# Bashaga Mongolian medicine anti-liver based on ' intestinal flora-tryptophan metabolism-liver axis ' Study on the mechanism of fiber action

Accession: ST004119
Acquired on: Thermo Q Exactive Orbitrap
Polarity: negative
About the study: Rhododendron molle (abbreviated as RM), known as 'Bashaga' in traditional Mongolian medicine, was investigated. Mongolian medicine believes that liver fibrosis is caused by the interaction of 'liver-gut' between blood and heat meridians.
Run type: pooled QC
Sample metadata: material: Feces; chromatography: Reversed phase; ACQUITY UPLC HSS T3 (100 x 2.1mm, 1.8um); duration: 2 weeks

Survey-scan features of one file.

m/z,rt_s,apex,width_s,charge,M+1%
135.894,685,4.4e6,36,1,5
466.151,685,4.3e6,6,1,25
132.899,685,1.8e6,34,-,-
379.179,685,1.2e6,6,-,-
145.922,685,1.2e6,79,1,14
575.464,685,6.7e5,9,-,-
431.190,685,5.8e5,6,-,-
309.174,685,5.5e5,11,-,-
142.928,685,5.4e5,64,-,-
599.500,685,5.4e5,9,1,36
115.919,688,4.8e7,42,-,-
100.932,688,7.6e6,41,-,-
116.920,688,5.9e6,38,-,-
311.169,688,4.8e6,26,1,18
113.925,688,2.1e6,32,-,-
117.918,688,1.4e6,8,-,-
511.310,688,1.1e6,11,1,36
161.913,690,3.3e6,21,-,-
113.925,696,1.8e6,23,-,-
201.858,698,5.3e5,23,-,-
234.819,702,1.3e6,49,-,-
497.258,702,9.7e5,11,1,30
459.348,702,7.2e5,6,-,-
200.858,705,2.3e6,26,-,-
532.925,713,5.4e5,19,1,13
247.892,719,1.1e6,60,1,17
481.299,722,9.8e5,21,1,31
141.923,726,5.5e5,66,-,-
243.899,730,2.1e7,60,-,-
245.895,730,8.0e6,62,1,4
297.243,730,1.9e6,9,1,20
113.925,730,8.9e5,24,-,-
231.943,735,1.4e6,86,-,-
401.899,737,1.4e6,77,-,-
486.876,737,1.0e6,69,-,-
571.854,737,8.0e5,58,-,-
116.927,741,7.0e6,11,-,-
135.970,741,3.6e6,39,1,3
105.959,741,2.0e6,19,1,1
128.009,741,1.3e6,19,1,7
